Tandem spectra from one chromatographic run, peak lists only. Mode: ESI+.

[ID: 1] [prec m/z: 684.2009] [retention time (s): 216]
# 质荷比	相对强度
341.0199	100.0
429.0929	98.3
684.2043	84.2
355.0712	65.1
221.0829	40.8
281.0522	29.9
147.0629	18.0
267.0042	17.0
400.9849	11.9
682.0388	11.6
73.0504	10.8
266.9848	7.3
207.0345	6.4
178.0529	5.9
147.0704	3.6

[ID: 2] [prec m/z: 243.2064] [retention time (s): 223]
# 质荷比	相对强度
46.0686	100.0
181.1253	49.7
77.0377	21.6
111.9676	19.5
56.9659	18.6
135.1172	7.2
79.0509	5.5

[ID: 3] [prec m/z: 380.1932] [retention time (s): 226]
# 质荷比	相对强度
69.0350	100.0
87.0454	91.1
173.0789	84.9
155.0693	67.3
191.0932	57.9
259.1216	56.2
277.1320	52.2
173.0981	18.4
102.1257	17.6
43.0206	17.2
252.0883	16.6
195.0681	14.6
320.0769	12.5
259.1317	11.2
363.1794	6.6
105.0704	5.4
236.0918	5.4
183.1188	4.7

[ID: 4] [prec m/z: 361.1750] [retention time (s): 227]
# 质荷比	相对强度
151.0730	100.0
361.1744	78.4
121.0645	43.2
222.1101	21.0
180.1028	20.3
123.0784	16.7
343.1220	14.9
241.1173	12.5
84.9579	11.1
255.1349	6.4
109.0647	6.3
237.0399	6.2
205.0855	5.8
121.0689	5.5
77.0382	5.3
151.0388	4.9
301.1390	3.5
214.9168	3.0

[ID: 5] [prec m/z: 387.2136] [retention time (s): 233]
# 质荷比	相对强度
370.0799	100.0
151.0730	29.5
121.1045	22.0
226.0932	18.0
369.2054	15.4
265.0780	13.0
259.1327	12.9
121.0610	8.8
105.0671	8.2
93.0708	7.7
91.0556	7.6
83.0859	3.6
81.0693	3.6

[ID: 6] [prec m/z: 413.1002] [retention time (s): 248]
# 质荷比	相对强度
369.1083	100.0
413.1021	51.8
324.1126	21.7
325.1165	16.0
299.0335	15.9
322.0899	13.1
356.0996	11.4
353.1195	10.7
367.1387	7.3
267.1826	7.3
265.0571	7.2
267.0453	6.7
292.0567	6.5
317.0636	5.7
280.0529	5.3
323.1078	5.1
377.2274	4.9
349.1257	4.7
218.0456	4.7
341.0341	4.7
259.1439	4.1
249.1178	4.0
196.0929	4.0
225.0101	3.8
367.0521	3.6
202.0200	3.6
349.0927	3.6
347.0872	3.5

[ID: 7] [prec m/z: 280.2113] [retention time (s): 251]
# 质荷比	相对强度
149.0233	100.0
150.0260	98.7
46.0681	32.2
121.0304	9.8
122.0314	7.2
57.0707	5.5
65.0397	4.7
101.0631	4.4
93.0325	3.9
89.0578	3.7
66.0425	3.3
94.0394	2.8
73.0296	2.7

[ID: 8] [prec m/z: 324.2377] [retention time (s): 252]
# 质荷比	相对强度
46.0678	100.0
149.0224	38.5
79.0573	10.3
289.1762	7.5
131.0852	6.3
97.0667	4.9
91.0569	4.2
57.0725	4.2
142.0758	4.0
73.0686	3.8
121.0291	3.7
99.0442	3.3
111.0809	2.3
84.9626	2.0

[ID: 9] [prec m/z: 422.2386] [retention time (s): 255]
# 质荷比	相对强度
46.0693	100.0
404.0754	84.6
87.0472	13.1

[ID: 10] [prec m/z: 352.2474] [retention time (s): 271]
# 质荷比	相对强度
352.2440	100.0
194.1193	14.2
136.9219	11.9
74.0986	8.8
97.0747	7.5
46.0683	1.7

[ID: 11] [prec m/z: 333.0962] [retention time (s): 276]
# 质荷比	相对强度
283.0564	100.0
151.0390	64.2
301.0721	63.1
199.0765	27.5
255.0744	25.5
84.9612	22.1
315.0881	22.0
98.9871	14.1
315.1232	12.6
227.0672	12.0
211.1454	10.3
184.0547	7.2
256.0700	5.7
255.0613	5.7
121.0656	3.9
93.0707	3.4
241.0484	2.8
184.0627	2.4

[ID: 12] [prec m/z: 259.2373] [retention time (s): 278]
# 质荷比	相对强度
46.0686	100.0
95.0868	55.8
174.0595	54.2
197.1534	42.3
214.1836	40.1
136.0417	19.2
55.0581	16.2
198.9389	15.4
86.0097	15.2
174.0522	14.4
146.0606	13.2
119.0515	6.0
81.0719	4.9

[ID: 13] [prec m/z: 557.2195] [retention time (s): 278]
# 质荷比	相对强度
557.2258	100.0
281.0964	13.9
385.1475	10.6
367.1343	8.4
453.1838	8.3
299.1037	6.8
195.0599	5.5
213.0714	4.3
453.1567	4.2
265.1861	3.2

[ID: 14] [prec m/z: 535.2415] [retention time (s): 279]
# 质荷比	相对强度
155.0699	100.0
69.0348	94.9
241.1053	48.7
363.1601	48.7
345.1543	47.4
259.1173	41.1
173.0815	36.6
281.0541	29.2
257.1376	26.1
147.0849	25.3
87.0441	21.7
491.2451	20.6
482.2550	20.4
431.1833	19.3
517.2750	15.8
517.2914	15.8
277.1250	15.5
137.0626	13.6
267.1184	11.4
517.3184	10.6
199.0974	9.8
191.0959	9.6
307.1015	8.1
281.0449	7.8
121.1027	7.7
71.0490	5.9
157.1049	5.8
499.3157	5.2

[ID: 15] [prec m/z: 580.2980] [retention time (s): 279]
# 质荷比	相对强度
580.2910	100.0
302.1490	38.0
69.0358	20.9
46.0694	20.8
535.2485	20.2
517.2156	19.9
155.0722	17.7
173.0797	17.2
383.0965	17.1
241.1067	17.0
259.1101	14.1
367.1608	12.6
367.2122	12.6
345.1485	12.2
327.1394	11.9
449.2328	9.3
367.1224	6.3
40.9696	5.6

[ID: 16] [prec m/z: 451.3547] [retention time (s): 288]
# 质荷比	相对强度
226.1816	100.0
209.1501	77.7
173.0769	40.4
165.1250	32.9
81.0706	27.6
285.1247	25.9
149.1313	18.7
173.1382	6.7
117.0672	5.5

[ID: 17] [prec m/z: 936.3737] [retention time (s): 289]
# 质荷比	相对强度
936.3794	100.0
773.3058	51.4
610.2415	26.9
636.2236	17.5
636.2086	10.0
298.1270	6.8
486.1736	5.8
481.1631	5.8
297.1157	5.7
460.1620	5.7
773.3546	5.5
662.2180	5.1
636.1854	5.0
636.2354	5.0
636.2474	5.0
473.1583	4.3
499.1367	2.9
471.1588	2.9
461.1715	2.8
457.1522	2.8
324.1021	2.4
799.2723	1.9
799.3043	1.9
773.2649	1.8

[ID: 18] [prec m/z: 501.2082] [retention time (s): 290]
# 质荷比	相对强度
245.0825	100.0
399.1486	24.9
371.1455	24.0
233.0707	23.8
501.2137	20.9
167.0689	16.1
179.0778	12.5
279.1047	10.4
81.9612	5.6
174.0704	4.1
107.0474	3.2

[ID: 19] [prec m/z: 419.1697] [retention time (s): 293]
# 质荷比	相对强度
119.0487	100.0
401.1335	17.9
91.0540	13.5
265.1081	12.3
149.0287	10.9
129.0541	5.7
283.1073	5.6
401.2764	5.6
71.0851	4.9
347.2624	4.2
69.0350	3.9
133.1037	3.9
111.0440	3.5
217.1247	3.3
46.0683	2.7
123.0818	2.5
121.1045	2.5
209.1112	2.4
193.0375	2.3
384.2553	2.2
83.0533	2.0
143.0876	2.0

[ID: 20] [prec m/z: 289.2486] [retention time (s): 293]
# 质荷比	相对强度
226.1796	100.0
208.1676	51.4
46.0687	27.4
119.0853	15.6
131.0836	10.9
55.0564	3.5

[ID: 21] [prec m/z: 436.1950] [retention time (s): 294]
# 质荷比	相对强度
119.0486	100.0
401.1647	18.2
111.0429	15.9
265.0998	14.8
283.1235	10.2
149.0199	7.4
91.0508	2.9
69.0370	2.5

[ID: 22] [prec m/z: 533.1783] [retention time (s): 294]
# 质荷比	相对强度
307.0992	100.0
339.1229	50.6
321.1144	31.5
215.0647	21.0
289.0835	18.7
161.0612	16.7
279.0963	15.6
275.0687	14.6
261.0910	10.7
257.0670	10.6
219.0775	9.8
469.2539	9.5
289.1015	9.3
311.1042	7.8
191.0694	6.1
276.0803	5.5
274.0673	5.5
247.0744	5.2
246.0725	5.2
487.1927	4.9
149.0605	4.0
137.0567	3.9
306.0847	3.8
125.1029	3.7
236.0820	3.4
177.0466	2.9
177.0578	2.9
515.2912	2.5

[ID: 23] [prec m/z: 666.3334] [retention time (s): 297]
# 质荷比	相对强度
666.3360	100.0
431.2005	9.1
345.1508	6.1
46.0697	4.8
69.0353	4.5
173.0749	1.4

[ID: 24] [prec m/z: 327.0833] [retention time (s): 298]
# 质荷比	相对强度
327.0786	100.0
98.9828	45.2
312.0503	23.7
168.0539	15.9
265.0537	10.9
80.9748	8.0
281.0430	7.5
77.0403	3.9
152.0657	2.8

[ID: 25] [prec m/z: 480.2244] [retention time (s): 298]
# 质荷比	相对强度
311.0910	100.0
343.1218	39.5
161.0587	16.0
179.0716	12.7
310.1122	8.3
162.0667	8.0
105.0737	6.5
147.0463	5.7
133.0632	5.5
422.0529	3.2
181.0493	3.2
93.0340	3.0

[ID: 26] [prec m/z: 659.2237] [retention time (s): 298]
# 质荷比	相对强度
659.2204	100.0
401.1179	16.6
383.1181	13.0
315.0765	8.8
641.3168	8.4
573.2032	7.9
297.0586	5.7
187.0319	4.5
618.2267	4.1
573.1863	4.0
315.0917	2.9
297.0744	2.9

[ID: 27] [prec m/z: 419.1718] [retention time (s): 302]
# 质荷比	相对强度
119.0496	100.0
149.0267	28.5
105.0683	11.6
334.2472	11.0
91.0525	8.6
283.1103	7.6
145.0567	7.3
121.0656	6.6
147.1216	5.5
147.0770	5.5
283.1222	5.1
265.1122	4.9
207.0625	4.3
46.0688	4.1
80.0487	4.0
69.0358	3.8
149.0958	3.7
401.1560	3.0
401.2635	3.0
129.0559	2.6
233.1127	2.3

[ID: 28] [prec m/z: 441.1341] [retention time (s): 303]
# 质荷比	相对强度
397.1417	100.0
349.1212	19.5
347.0995	19.5
348.0971	12.5
348.1227	11.1
307.0660	7.8
327.0652	6.1
295.2165	5.8
355.0890	5.6
352.1381	5.6
345.0976	5.5
261.1037	5.4
319.0591	5.3
299.0329	5.2
267.0822	4.9
254.0666	4.8
247.0754	4.7
384.1430	4.4
351.1475	2.8
313.0603	2.6
295.0656	2.6
295.0826	2.6
67.0545	2.4

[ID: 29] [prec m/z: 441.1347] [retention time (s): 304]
# 质荷比	相对强度
397.1404	100.0
441.1342	73.3
349.1173	23.2
348.1131	19.0
347.1080	14.4
384.1303	7.2
423.2471	6.4
299.0353	6.3
405.2771	6.2
423.2188	5.8
327.0643	5.6
261.1012	5.4
352.1487	5.3
267.0426	5.1
281.0642	4.7
241.0270	4.6
323.0899	4.3
345.0898	4.2
251.0946	4.0
295.2256	3.6
350.1349	3.4
375.1118	3.3
321.0721	3.0
313.0428	3.0
137.0637	3.0
295.0741	2.9
215.0690	2.9
247.0789	2.7

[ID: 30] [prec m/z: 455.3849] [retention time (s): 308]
# 质荷比	相对强度
228.1941	100.0
193.1627	17.9
211.1652	16.6
175.1468	15.1
211.1797	12.5
365.1806	10.9
367.2280	8.2
109.0993	8.2
95.0862	6.3
147.1096	5.2
286.1355	4.8
123.1203	4.8
151.1153	3.5
151.1431	3.5
228.2325	2.2

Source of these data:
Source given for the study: unidentified soil organisms
Acquired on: TripleTOF 5600
Run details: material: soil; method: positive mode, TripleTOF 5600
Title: Nitrogen deposition soil samples
